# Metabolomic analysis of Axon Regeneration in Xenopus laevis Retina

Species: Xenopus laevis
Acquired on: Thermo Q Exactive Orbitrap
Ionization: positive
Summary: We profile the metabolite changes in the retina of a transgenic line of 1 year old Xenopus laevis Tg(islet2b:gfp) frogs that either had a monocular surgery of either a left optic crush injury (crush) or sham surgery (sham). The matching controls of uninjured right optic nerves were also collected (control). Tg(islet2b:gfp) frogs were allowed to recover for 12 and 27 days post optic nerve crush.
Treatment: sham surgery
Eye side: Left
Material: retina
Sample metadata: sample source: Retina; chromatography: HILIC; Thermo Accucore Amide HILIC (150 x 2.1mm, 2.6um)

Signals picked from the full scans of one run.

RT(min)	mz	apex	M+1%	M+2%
13.25	752.513	1.8e5	-	-
13.25	226.011	1.8e5	-	-
13.25	285.327	1.8e5	-	-
13.25	85.076	1.8e5	-	-
13.25	289.140	1.8e5	-	-
13.25	173.078	1.8e5	-	-
13.25	114.066	1.8e5	-	-
13.25	511.084	1.8e5	-	-
13.25	271.151	1.8e5	-	-
13.25	106.086	1.7e5	-	-
13.25	453.208	1.7e5	-	-
13.25	183.162	1.7e5	-	-
13.25	368.351	1.7e5	-	-
13.25	169.133	1.7e5	-	-
13.25	354.284	1.7e5	-	-
13.25	341.265	1.7e5	-	-
13.25	380.213	1.7e5	-	-
13.25	141.102	1.7e5	-	-
13.25	294.938	1.7e5	-	-
13.25	268.263	1.7e5	-	-
13.25	117.102	1.6e5	-	-
13.25	481.260	1.6e5	-	-
13.25	355.281	1.6e5	-	-
13.25	168.113	1.6e5	-	-
13.25	516.388	1.6e5	-	-
13.25	140.068	1.6e5	-	-
13.25	233.078	1.6e5	-	-
13.25	174.148	1.5e5	-	-
13.25	527.273	1.5e5	-	-
13.25	196.144	1.5e5	-	-
13.25	414.335	1.5e5	-	-
13.25	472.362	1.5e5	-	-
13.25	391.192	1.5e5	-	-
13.25	389.250	1.4e5	-	-
13.25	124.076	1.4e5	-	-
13.25	183.149	1.4e5	-	-
13.25	199.001	1.4e5	-	-
13.25	362.925	1.3e5	-	-
13.25	326.253	1.3e5	-	-
13.25	465.260	1.3e5	-	-
13.25	97.040	1.3e5	-	-
13.25	476.305	1.3e5	-	-
13.25	210.133	1.3e5	-	-
13.25	344.294	1.3e5	-	-
13.25	441.175	1.3e5	-	-
13.25	329.172	1.3e5	-	-
13.25	208.039	1.2e5	-	-
13.25	376.356	1.2e5	-	-
13.31	86.097	9.3e5	-	-
13.38	79.990	1.2e5	-	-
13.50	104.107	1.2e6	-	-
13.50	74.097	4.4e5	-	-
13.53	74.097	3.5e5	-	-
13.57	88.112	1.2e6	6	-
13.57	102.128	6.7e5	6	-
13.57	83.061	5.9e5	-	-
13.57	215.125	1.9e5	-	-
13.57	111.092	1.8e5	-	-
13.57	100.112	1.5e5	-	-
13.57	106.046	1.4e5	-	-
13.57	95.061	1.2e5	-	-
13.59	87.092	1.4e5	-	-
13.64	102.128	1.3e6	7	5
13.64	298.309	1.2e6	18	2
13.64	83.061	1.2e6	5	-
13.64	113.107	1.2e6	-	-
13.64	332.330	1.2e6	23	3
13.64	352.181	1.1e6	24	2
13.64	273.166	1.0e6	12	-
13.64	304.299	9.8e5	20	-
13.64	282.315	9.1e5	18	-
13.64	256.299	8.4e5	20	-
13.64	79.990	6.6e5	2	10
13.64	279.092	6.4e5	19	-
13.64	300.325	5.2e5	18	-
13.64	217.104	4.6e5	8	-
13.64	146.117	4.6e5	9	3
13.64	313.197	4.5e5	16	-
13.64	167.154	4.4e5	10	5
13.64	324.150	4.3e5	24	-
13.64	263.088	4.0e5	22	4
13.64	111.092	3.6e5	-	-
13.64	353.144	3.6e5	25	-
13.64	118.123	3.2e5	8	-
13.64	95.061	3.1e5	-	-
13.64	203.175	3.0e5	12	-
13.64	100.112	3.0e5	-	-
13.64	360.361	3.0e5	26	-
13.64	125.107	2.9e5	-	-
13.64	337.145	2.8e5	21	-
13.64	255.156	2.6e5	-	-
13.64	215.125	2.5e5	8	-
13.64	296.294	2.4e5	18	-
13.64	132.102	2.3e5	-	-
13.64	537.338	2.1e5	20	-
13.64	196.205	2.0e5	12	-
13.64	261.130	2.0e5	14	-
13.64	130.159	1.9e5	-	-
13.64	81.045	1.9e5	-	-
13.64	139.123	1.7e5	-	-
13.64	305.156	1.7e5	-	-
13.64	277.113	1.7e5	27	-
13.64	331.208	1.7e5	22	-
13.64	346.309	1.6e5	25	-
13.64	153.138	1.5e5	11	-
13.64	493.312	1.4e5	31	-
13.64	312.288	1.4e5	17	-
13.64	597.338	1.4e5	31	-
13.64	123.079	1.4e5	-	-
13.64	119.118	1.3e5	-	-
13.64	349.182	1.2e5	-	-
13.64	155.144	1.2e5	-	-
13.64	620.435	1.2e5	33	-
13.64	576.408	1.2e5	26	-
13.64	182.190	1.2e5	14	-
13.73	86.097	7.1e5	-	-
13.74	102.091	1.3e6	-	-
13.74	88.112	7.8e5	-	-
13.74	87.092	1.5e5	-	-
13.76	332.330	1.6e6	23	3
13.76	352.181	1.3e6	25	3
13.76	113.107	1.3e6	7	-
13.76	282.315	1.2e6	18	8
13.76	304.299	1.2e6	23	2
13.76	273.166	1.1e6	12	-
13.76	256.299	1.1e6	17	-
13.76	279.092	1.0e6	20	1
13.76	83.061	9.3e5	5	-
13.76	102.128	7.8e5	8	6
13.76	146.117	7.3e5	7	-
13.76	300.325	6.5e5	19	-
13.76	167.154	6.3e5	10	9
13.76	324.150	5.6e5	18	4
13.76	263.088	5.2e5	18	3
13.76	217.104	5.1e5	9	-
13.76	79.990	5.1e5	3	9
13.76	118.123	4.9e5	7	-
13.76	353.144	4.6e5	28	-
13.76	313.197	4.2e5	15	-
13.76	132.102	3.9e5	6	9
13.76	360.361	3.8e5	28	-
13.76	203.175	3.8e5	12	-
13.76	125.107	3.4e5	5	-
13.76	296.294	3.4e5	23	-
13.76	111.092	3.3e5	-	-
13.76	87.100	3.2e5	-	-
13.76	215.125	3.0e5	7	-
13.76	255.156	2.7e5	12	-
13.76	277.113	2.7e5	22	-
13.76	196.205	2.5e5	12	-
13.76	130.159	2.4e5	9	-
13.76	261.130	2.4e5	9	-
13.76	305.156	2.4e5	10	-
13.76	337.145	2.3e5	24	-
13.76	331.208	2.2e5	14	-
13.76	103.095	2.1e5	-	-
13.76	139.123	2.1e5	9	-
13.76	493.312	1.9e5	20	-
13.76	346.309	1.9e5	22	-
13.76	100.112	1.9e5	-	-
13.76	153.138	1.9e5	8	-
13.76	95.061	1.8e5	-	-
13.76	116.107	1.8e5	-	-
13.76	119.118	1.7e5	-	-
13.76	155.144	1.7e5	-	-
13.76	312.289	1.6e5	-	-
13.76	270.278	1.6e5	13	-
13.76	576.409	1.5e5	34	-
13.76	620.435	1.5e5	37	-
13.76	537.338	1.4e5	21	-
13.76	553.312	1.4e5	24	-
13.76	182.190	1.4e5	-	-
13.76	349.182	1.4e5	-	-
13.76	81.045	1.3e5	-	-
13.76	240.180	1.3e5	13	-
13.76	597.338	1.3e5	49	-
13.76	193.133	1.3e5	-	-
13.76	318.278	1.3e5	-	-
13.76	89.116	1.3e5	-	-
13.76	330.314	1.3e5	24	-
13.76	280.299	1.3e5	20	-
13.76	226.951	1.2e5	-	-
13.76	123.079	1.2e5	-	-
13.76	114.128	1.2e5	-	-
13.76	532.383	1.2e5	33	-
13.76	581.364	1.2e5	26	-
13.76	641.364	1.2e5	30	-
13.76	318.291	1.2e5	20	44
13.85	88.112	7.0e5	-	-
13.85	75.100	1.8e5	-	-
13.90	144.982	1.4e6	7	43
13.90	132.102	1.4e6	6	-
13.90	353.144	1.3e6	25	-
13.90	324.150	1.3e6	22	-
13.90	217.104	1.2e6	-	-
13.90	118.123	1.0e6	7	-
13.90	360.361	1.0e6	23	-
13.90	313.197	9.5e5	17	-
13.90	296.294	9.2e5	23	-
13.90	203.175	9.0e5	8	-
13.90	125.107	8.0e5	7	-
13.90	105.110	7.9e5	-	-
13.90	155.144	6.8e5	-	-
13.90	277.113	6.8e5	25	-
13.90	215.125	6.3e5	-	-
13.90	111.092	6.1e5	5	-
13.90	346.309	5.9e5	-	-
13.90	261.130	5.8e5	-	-
13.90	312.289	5.3e5	-	-
13.90	153.138	4.8e5	-	-
13.90	305.156	4.8e5	-	-
13.90	337.145	4.7e5	-	-
13.90	130.159	4.6e5	-	-
13.90	331.208	4.6e5	-	-
13.90	255.156	4.5e5	-	-
13.90	270.278	4.4e5	15	-
13.90	116.107	4.3e5	-	-
13.90	139.123	4.2e5	-	-
13.90	318.278	4.2e5	15	25
13.90	196.205	4.2e5	20	-
13.90	119.118	4.1e5	-	-
13.90	641.364	4.0e5	33	-
13.90	553.312	4.0e5	31	-
13.90	493.312	3.9e5	-	-
13.90	597.338	3.8e5	46	-
13.90	193.133	3.8e5	13	-
13.90	280.299	3.6e5	-	-
13.90	371.091	3.6e5	-	-
13.90	620.435	3.5e5	30	-
13.90	330.314	3.4e5	-	-
13.90	226.951	3.4e5	-	-
13.90	182.190	3.3e5	-	-
13.90	302.283	3.3e5	22	-
13.90	576.409	3.3e5	38	-
13.90	160.133	3.2e5	-	-
13.90	254.283	3.2e5	-	-
13.90	532.383	3.2e5	30	-
13.90	336.273	3.1e5	11	-
13.90	296.242	3.0e5	21	-
13.90	240.180	3.0e5	-	-
13.90	141.138	2.9e5	-	-
13.90	537.338	2.8e5	-	-
13.90	318.291	2.8e5	-	-
13.90	127.123	2.8e5	-	-
13.90	349.182	2.7e5	-	-
13.90	685.390	2.7e5	45	-
13.90	158.154	2.7e5	-	-
13.90	342.336	2.6e5	-	-
13.90	365.156	2.6e5	-	-
13.90	314.304	2.5e5	-	-
13.90	664.461	2.5e5	29	-
13.90	581.364	2.3e5	-	-
13.90	228.268	2.2e5	-	-
13.90	233.201	2.2e5	-	-
13.90	114.128	2.1e5	-	-
13.90	348.325	2.1e5	-	-
13.90	308.242	2.1e5	-	-
13.90	509.286	2.0e5	-	-
13.90	729.416	2.0e5	30	-
13.90	393.208	2.0e5	-	-
13.90	118.086	2.0e5	-	-
13.90	150.127	2.0e5	-	-
13.90	172.169	2.0e5	-	-
13.90	625.390	2.0e5	-	-
13.90	409.182	1.9e5	-	-
13.90	136.112	1.8e5	-	-
13.90	488.356	1.8e5	30	-
13.90	326.377	1.8e5	-	-
13.90	388.253	1.7e5	-	-
13.90	251.184	1.7e5	-	-
13.90	200.200	1.7e5	-	-
13.90	344.227	1.7e5	-	-
13.90	453.208	1.7e5	-	-
13.90	222.169	1.7e5	-	-
13.90	708.487	1.7e5	-	-
13.90	268.211	1.7e5	-	-
13.90	205.190	1.6e5	-	-
13.90	320.294	1.6e5	-	-
13.90	321.130	1.6e5	36	-
13.90	425.286	1.6e5	-	-
13.90	449.286	1.6e5	-	-
13.90	294.278	1.6e5	-	-
13.90	495.089	1.6e5	31	-
13.90	387.086	1.5e5	-	-
13.90	272.294	1.5e5	-	-
13.90	212.149	1.5e5	-	-
13.90	129.138	1.5e5	-	-
13.90	186.185	1.5e5	-	-
13.90	277.104	1.5e5	-	-
13.90	233.078	1.5e5	-	-
13.90	405.052	1.5e5	-	-
13.90	250.200	1.4e5	-	-
13.90	374.340	1.4e5	-	-
13.90	342.101	1.4e5	-	-
13.90	188.164	1.4e5	-	-
13.90	100.112	1.3e5	-	-
13.90	242.283	1.3e5	-	-
13.90	432.279	1.3e5	-	-
13.90	479.094	1.3e5	-	-
13.90	310.273	1.3e5	-	-
13.90	120.081	1.3e5	-	-
13.90	350.166	1.3e5	-	-
13.90	116.143	1.3e5	-	-
13.90	173.078	1.3e5	-	-
13.90	587.273	1.2e5	-	-
13.90	368.424	1.2e5	-	-
13.90	294.938	1.2e5	-	-
13.90	271.151	1.2e5	-	-
13.90	202.180	1.2e5	-	-
13.90	196.144	1.2e5	-	-
13.90	169.169	1.2e5	-	-
13.90	195.122	1.2e5	-	-
13.90	193.181	1.2e5	-	-
13.90	155.154	1.2e5	-	-
13.94	86.097	1.4e6	-	-
13.94	83.061	3.7e5	-	-
13.94	79.990	2.3e5	-	-
14.01	313.197	1.6e6	17	-
14.01	118.123	1.5e6	7	-
14.01	79.990	1.4e6	-	-
14.01	296.294	1.4e6	20	-
14.01	215.125	1.1e6	-	-
14.01	277.113	1.1e6	27	-
14.01	337.145	1.0e6	-	-
14.01	130.159	9.4e5	-	-
14.01	144.982	9.3e5	-	-
14.01	261.130	9.0e5	-	-
14.01	139.123	8.9e5	-	-
14.01	305.156	8.6e5	-	-
14.01	255.156	8.2e5	-	-
14.01	196.205	8.1e5	16	-
14.01	155.144	7.9e5	-	-
14.01	119.118	7.2e5	-	-
14.01	312.289	7.2e5	20	-
14.01	331.208	6.7e5	-	-
14.01	346.309	6.5e5	-	-
14.01	296.242	6.3e5	-	-
14.01	193.133	6.3e5	-	-
14.01	576.409	6.3e5	-	-
14.01	153.138	6.3e5	-	-
14.01	116.107	6.3e5	-	-
14.01	597.338	6.1e5	28	-
14.01	182.190	6.0e5	-	-
14.01	87.100	5.8e5	-	-
14.01	141.138	5.8e5	-	-
14.01	240.180	5.6e5	-	-
14.01	226.951	5.6e5	-	-
14.01	493.312	5.6e5	-	-
14.01	532.382	5.6e5	29	-
14.01	270.278	5.5e5	15	-
14.01	641.364	5.5e5	-	-
14.01	318.278	5.3e5	-	-
14.01	349.182	5.2e5	-	-
14.01	537.338	5.2e5	-	-
14.01	553.312	5.1e5	-	-
14.01	581.364	5.1e5	-	-
14.01	100.112	5.0e5	-	-
14.01	254.283	4.9e5	14	-
14.01	620.435	4.8e5	41	-
14.01	318.291	4.7e5	-	-
14.01	371.091	4.7e5	18	-
14.01	280.299	4.7e5	-	-
14.01	330.314	4.4e5	-	-
14.01	308.242	4.4e5	-	-
14.01	250.200	4.3e5	-	-
14.01	146.980	4.3e5	-	-
14.01	685.390	4.3e5	32	-
14.01	336.273	4.3e5	-	-
14.01	127.123	4.2e5	-	-
14.01	114.128	4.1e5	-	-
14.01	664.461	4.1e5	-	-
14.01	103.095	3.8e5	-	-
14.01	228.268	3.8e5	-	-
14.01	95.061	3.7e5	-	-
14.01	122.096	3.5e5	-	-
14.01	302.283	3.5e5	24	-
14.01	344.227	3.5e5	-	-
14.01	81.045	3.5e5	-	-
14.01	488.356	3.5e5	-	-
14.01	348.325	3.5e5	-	-
14.01	393.208	3.3e5	-	-
14.01	342.335	3.3e5	-	-
14.01	314.304	3.3e5	21	-
14.01	173.078	3.3e5	-	-
14.01	158.154	3.3e5	-	-
14.01	449.286	3.3e5	-	-
14.01	160.133	3.2e5	-	-
14.01	387.086	3.1e5	-	-
14.01	172.169	3.1e5	-	-
14.01	409.182	3.1e5	-	-
14.01	251.184	3.0e5	-	-
14.01	365.156	3.0e5	-	-
14.01	222.169	3.0e5	-	-
14.01	425.286	3.0e5	-	-
14.01	205.190	3.0e5	-	-
14.01	405.052	2.9e5	-	-
14.01	87.092	2.9e5	-	-
14.01	123.079	2.9e5	-	-
14.01	625.390	2.9e5	-	-
14.01	388.253	2.9e5	-	-
